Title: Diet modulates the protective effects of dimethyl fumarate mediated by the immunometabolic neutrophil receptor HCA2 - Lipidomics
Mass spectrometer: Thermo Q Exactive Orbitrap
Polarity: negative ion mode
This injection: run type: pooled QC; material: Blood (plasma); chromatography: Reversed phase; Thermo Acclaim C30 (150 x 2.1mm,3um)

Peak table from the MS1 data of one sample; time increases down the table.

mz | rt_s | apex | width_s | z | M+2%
769.091 | 1338 | 7.2e4 | 236 | 1 | -
973.055 | 1338 | 6.8e4 | 40 | 1 | -
700.914 | 1338 | 6.7e4 | 110 | 1 | -
524.899 | 1338 | 6.7e4 | 148 | - | -
564.938 | 1338 | 6.4e4 | 130 | - | -
945.828 | 1338 | 6.4e4 | 116 | 1 | -
902.840 | 1338 | 6.4e4 | 52 | - | -
1068.798 | 1338 | 6.2e4 | 237 | 1 | 38
768.902 | 1338 | 6.2e4 | 130 | - | -
429.152 | 1338 | 6.0e4 | 165 | 1 | -
442.895 | 1338 | 5.8e4 | 46 | - | -
920.807 | 1338 | 5.7e4 | 73 | - | -
970.828 | 1338 | 5.5e4 | 29 | 1 | -
943.860 | 1338 | 5.2e4 | 40 | 1 | -
875.872 | 1338 | 5.2e4 | 27 | - | -
690.885 | 1338 | 5.0e4 | 46 | - | -
687.893 | 1338 | 5.0e4 | 247 | - | -
619.906 | 1338 | 5.0e4 | 131 | - | -
704.819 | 1338 | 5.0e4 | 36 | - | -
1013.817 | 1338 | 4.9e4 | 254 | - | -
823.871 | 1338 | 4.6e4 | 46 | - | -
916.856 | 1338 | 4.5e4 | 42 | - | -
918.891 | 1338 | 4.3e4 | 141 | - | -
959.849 | 1338 | 4.2e4 | 42 | - | -
794.864 | 1338 | 4.1e4 | 236 | - | -
840.795 | 1338 | 4.0e4 | 37 | - | -
904.880 | 1338 | 3.9e4 | 56 | 1 | -
595.862 | 1338 | 3.7e4 | 44 | - | -
551.918 | 1338 | 3.6e4 | 94 | - | -
1000.813 | 1341 | 1.1e5 | 181 | 1 | 31
1054.783 | 1341 | 8.6e4 | 200 | 1 | 46
766.863 | 1341 | 7.9e4 | 103 | 1 | -
1122.770 | 1341 | 6.5e4 | 120 | - | -
929.845 | 1341 | 6.4e4 | 56 | - | -
780.879 | 1341 | 5.4e4 | 124 | - | -
850.905 | 1341 | 5.3e4 | 188 | - | -
772.807 | 1341 | 5.1e4 | 58 | - | -
848.868 | 1341 | 5.0e4 | 73 | - | -
755.881 | 1341 | 4.9e4 | 211 | - | -
891.859 | 1341 | 4.9e4 | 44 | - | -
988.793 | 1341 | 4.8e4 | 66 | - | -
712.892 | 1341 | 4.7e4 | 111 | - | -
714.929 | 1341 | 4.4e4 | 208 | - | -
496.951 | 1341 | 4.0e4 | 114 | - | -
646.942 | 1341 | 4.0e4 | 110 | - | -
840.874 | 1341 | 3.7e4 | 250 | - | -
844.587 | 1346 | 3.7e4 | 22 | 1 | -
311.202 | 1353 | 5.0e4 | 135 | - | -
459.328 | 1354 | 6.5e4 | 203 | - | -
872.619 | 1365 | 3.8e4 | 29 | - | -
704.430 | 1381 | 1.2e5 | 12 | - | -
760.493 | 1381 | 6.7e4 | 9 | 1 | 33
677.402 | 1381 | 6.3e4 | 11 | - | -
638.339 | 1381 | 3.8e4 | 9 | - | -
649.370 | 1381 | 3.8e4 | 31 | - | -
935.847 | 1389 | 3.9e4 | 26 | - | -
1190.757 | 1424 | 4.2e4 | 363 | - | -
772.887 | 1428 | 3.7e4 | 123 | - | -
1154.930 | 1450 | 4.0e4 | 70 | - | -
1204.775 | 1473 | 4.1e4 | 314 | - | -
833.865 | 1473 | 3.9e4 | 236 | - | -
1277.082 | 1480 | 3.9e4 | 202 | - | -
1222.022 | 1482 | 4.0e4 | 41 | - | -
1065.817 | 1483 | 5.1e4 | 289 | - | -
1249.049 | 1503 | 4.8e4 | 20 | - | -
1136.926 | 1503 | 4.6e4 | 120 | 1 | 57
1164.959 | 1504 | 5.7e4 | 167 | - | -
1221.018 | 1504 | 5.0e4 | 133 | - | -
1037.828 | 1504 | 4.2e4 | 59 | - | -
702.877 | 1515 | 4.2e4 | 25 | - | -
1193.992 | 1524 | 5.4e4 | 62 | - | -
1182.962 | 1524 | 4.0e4 | 156 | - | -
1250.052 | 1525 | 4.1e4 | 61 | - | -
1126.897 | 1525 | 3.8e4 | 38 | - | -
867.858 | 1528 | 3.8e4 | 53 | - | -
1465.972 | 1537 | 4.4e4 | 10 | - | -
1081.804 | 1537 | 4.0e4 | 329 | - | -
1278.083 | 1569 | 4.8e4 | 13 | - | -
658.893 | 1569 | 4.4e4 | 335 | - | -
1133.802 | 1574 | 4.3e4 | 195 | 1 | -
634.889 | 1581 | 5.6e4 | 10 | - | -
566.901 | 1581 | 5.4e4 | 14 | - | -
758.869 | 1587 | 6.9e4 | 60 | - | -
1192.989 | 1588 | 5.8e4 | 25 | - | -
1165.957 | 1588 | 4.8e4 | 20 | 1 | -
765.876 | 1609 | 5.7e4 | 45 | - | -
969.839 | 1612 | 5.0e4 | 7 | - | -
888.599 | 1612 | 3.9e4 | 15 | 1 | -
1003.833 | 1613 | 3.9e4 | 47 | - | -
844.585 | 1675 | 4.1e4 | 14 | - | -
722.431 | 1714 | 4.6e4 | 16 | - | -
666.369 | 1716 | 1.2e5 | 8 | 1 | 54
694.400 | 1716 | 9.2e4 | 12 | 1 | 52
638.337 | 1716 | 6.5e4 | 16 | - | -
640.335 | 1716 | 4.9e4 | 10 | - | -
724.429 | 1716 | 4.8e4 | 7 | - | -
762.489 | 1716 | 4.5e4 | 88 | 1 | -
684.748 | 1716 | 4.1e4 | 7 | - | -
634.889 | 1717 | 4.8e4 | 38 | - | -
702.876 | 1717 | 4.2e4 | 34 | - | -
